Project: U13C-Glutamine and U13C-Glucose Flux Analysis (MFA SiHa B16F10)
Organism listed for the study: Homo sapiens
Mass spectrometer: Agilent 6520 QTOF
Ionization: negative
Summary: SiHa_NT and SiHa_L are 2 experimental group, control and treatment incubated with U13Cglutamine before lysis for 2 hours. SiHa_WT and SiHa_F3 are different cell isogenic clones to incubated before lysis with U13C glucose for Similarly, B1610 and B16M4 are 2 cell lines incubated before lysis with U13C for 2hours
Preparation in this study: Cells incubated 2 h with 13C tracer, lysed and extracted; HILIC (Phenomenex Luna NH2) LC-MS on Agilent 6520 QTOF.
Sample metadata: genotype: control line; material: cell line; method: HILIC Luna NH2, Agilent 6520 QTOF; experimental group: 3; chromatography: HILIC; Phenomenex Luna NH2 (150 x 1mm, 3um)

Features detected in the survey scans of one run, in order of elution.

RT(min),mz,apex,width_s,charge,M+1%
3.32,171.136,1.0e3,8,-,-
3.34,353.144,1.5e3,8,-,-
3.34,465.154,1.3e3,6,-,-
3.34,237.109,1.2e3,17,-,-
3.36,734.490,3.4e3,11,-,-
3.36,288.053,2.2e3,101,-,-
3.36,317.119,1.1e3,25,-,-
3.36,847.548,1.1e3,24,-,-
3.36,282.034,1.0e3,41,-,-
3.39,245.093,1.3e3,14,-,-
3.39,768.507,1.1e3,11,-,-
3.39,362.236,1.1e3,20,-,-
3.41,691.454,1.9e3,27,1,45
3.42,131.042,1.7e3,39,-,-
3.44,782.553,2.0e3,14,-,-
3.44,388.253,1.5e3,14,-,-
3.46,738.506,3.6e3,35,-,-
3.46,784.555,1.4e3,26,-,-
3.46,227.030,1.3e3,49,-,-
3.47,371.149,2.5e3,37,-,-
3.47,757.540,2.2e3,17,-,-
3.49,811.544,1.7e3,14,-,-
3.49,286.998,1.2e3,20,-,-
3.51,785.542,3.5e3,23,1,69
3.51,783.556,3.1e3,29,-,-
3.51,182.072,1.1e3,10,-,-
3.51,355.281,1.1e3,6,-,-
3.51,862.560,1.0e3,13,-,-
3.51,732.522,1.0e3,27,-,-
3.52,272.104,1.0e3,9,-,-
3.54,781.558,3.8e3,46,-,-
3.54,812.547,1.7e3,22,1,56
3.54,699.487,1.3e3,11,-,-
3.56,515.326,1.4e3,21,-,-
3.56,298.073,1.1e3,12,-,-
3.57,499.362,3.8e3,23,1,37
3.57,207.136,3.5e3,21,1,17
3.57,724.506,2.0e3,52,-,-
3.57,731.516,1.8e3,16,-,-
3.57,308.187,1.0e3,17,-,-
